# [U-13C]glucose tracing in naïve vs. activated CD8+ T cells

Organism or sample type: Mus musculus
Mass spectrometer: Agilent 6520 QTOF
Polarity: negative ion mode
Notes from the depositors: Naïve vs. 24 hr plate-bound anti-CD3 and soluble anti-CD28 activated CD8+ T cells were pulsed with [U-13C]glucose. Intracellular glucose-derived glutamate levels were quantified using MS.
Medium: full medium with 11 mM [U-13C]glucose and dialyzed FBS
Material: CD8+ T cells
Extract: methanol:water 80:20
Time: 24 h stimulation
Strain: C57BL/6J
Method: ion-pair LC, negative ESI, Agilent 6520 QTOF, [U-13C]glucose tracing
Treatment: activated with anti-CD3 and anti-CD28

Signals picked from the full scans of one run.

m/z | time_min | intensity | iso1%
265.003 | 3.67 | 1.9e3 | -
223.009 | 3.67 | 1.8e3 | -
251.008 | 3.67 | 1.7e3 | -
475.023 | 3.67 | 1.7e3 | -
501.026 | 3.67 | 1.6e3 | -
465.024 | 3.67 | 1.5e3 | -
493.026 | 3.67 | 1.5e3 | -
595.031 | 3.67 | 1.3e3 | -
577.034 | 3.67 | 1.3e3 | -
281.014 | 3.68 | 2.0e3 | -
131.036 | 3.68 | 1.8e3 | -
327.011 | 3.68 | 1.7e3 | -
483.024 | 3.68 | 1.6e3 | -
293.005 | 3.68 | 1.5e3 | -
359.011 | 3.68 | 2.0e3 | -
447.020 | 3.68 | 1.6e3 | -
471.020 | 3.68 | 1.6e3 | -
511.026 | 3.68 | 1.5e3 | -
539.030 | 3.68 | 1.3e3 | -
116.003 | 3.68 | 1.2e3 | -
237.002 | 3.68 | 2.3e3 | -
417.015 | 3.68 | 2.2e3 | -
477.028 | 3.68 | 1.7e3 | -
220.998 | 3.68 | 1.6e3 | -
533.030 | 3.68 | 1.4e3 | -
569.032 | 3.68 | 1.3e3 | -
170.998 | 3.68 | 1.2e3 | -
159.033 | 3.68 | 1.2e3 | -
561.031 | 3.68 | 1.2e3 | -
269.004 | 3.69 | 2.4e3 | -
401.020 | 3.69 | 2.0e3 | -
337.015 | 3.69 | 2.0e3 | 20
193.000 | 3.69 | 1.7e3 | -
473.020 | 3.69 | 1.7e3 | -
467.017 | 3.69 | 1.6e3 | -
523.027 | 3.69 | 1.3e3 | -
117.008 | 3.69 | 3.5e3 | -
273.013 | 3.69 | 2.1e3 | -
335.010 | 3.69 | 1.9e3 | -
313.015 | 3.69 | 1.9e3 | -
527.037 | 3.69 | 1.6e3 | -
563.034 | 3.69 | 1.3e3 | -
435.013 | 3.70 | 1.8e3 | -
321.011 | 3.70 | 1.8e3 | -
315.007 | 3.70 | 1.6e3 | -
263.011 | 3.70 | 1.5e3 | -
529.028 | 3.70 | 1.5e3 | -
549.026 | 3.70 | 1.4e3 | -
191.017 | 3.70 | 1.3e3 | -
234.075 | 3.70 | 1.2e3 | -
473.017 | 3.70 | 1.8e3 | -
429.020 | 3.70 | 1.7e3 | -
160.061 | 3.70 | 1.5e3 | -
213.004 | 3.70 | 1.3e3 | -
561.025 | 3.70 | 1.2e3 | -
267.012 | 3.70 | 4.5e3 | -
331.017 | 3.70 | 2.3e3 | -
269.003 | 3.70 | 2.3e3 | -
499.021 | 3.70 | 1.8e3 | -
493.023 | 3.70 | 1.6e3 | -
229.007 | 3.70 | 1.5e3 | -
234.071 | 3.70 | 1.3e3 | -
431.017 | 3.71 | 2.5e3 | -
387.019 | 3.71 | 1.9e3 | -
231.017 | 3.71 | 1.7e3 | -
413.023 | 3.71 | 2.2e3 | -
289.012 | 3.71 | 1.7e3 | -
407.016 | 3.71 | 1.7e3 | -
441.016 | 3.71 | 1.6e3 | -
507.023 | 3.71 | 1.4e3 | -
609.039 | 3.71 | 1.2e3 | -
357.013 | 3.72 | 1.9e3 | -
377.010 | 3.72 | 1.5e3 | -
503.028 | 3.72 | 1.2e3 | -
241.009 | 3.72 | 2.4e3 | -
335.005 | 3.72 | 2.1e3 | -
131.036 | 3.72 | 2.0e3 | -
353.012 | 3.72 | 1.7e3 | -
537.028 | 3.72 | 1.4e3 | -
170.996 | 3.72 | 1.2e3 | -
325.007 | 3.72 | 1.9e3 | -
459.025 | 3.72 | 1.6e3 | -
611.036 | 3.72 | 1.2e3 | -
587.031 | 3.72 | 1.2e3 | -
489.025 | 3.73 | 1.7e3 | -
221.001 | 3.73 | 1.6e3 | -
279.062 | 3.73 | 1.5e3 | -
261.016 | 3.73 | 1.3e3 | -
579.033 | 3.73 | 1.2e3 | -
583.032 | 3.73 | 1.2e3 | -
277.000 | 3.73 | 2.5e3 | -
241.010 | 3.73 | 2.4e3 | -
469.026 | 3.73 | 1.7e3 | -
305.016 | 3.73 | 1.6e3 | -
205.019 | 3.73 | 1.2e3 | -
219.001 | 3.74 | 1.9e3 | -
397.014 | 3.74 | 1.7e3 | -
439.020 | 3.74 | 1.7e3 | -
559.035 | 3.74 | 1.6e3 | -
265.005 | 3.74 | 1.6e3 | -
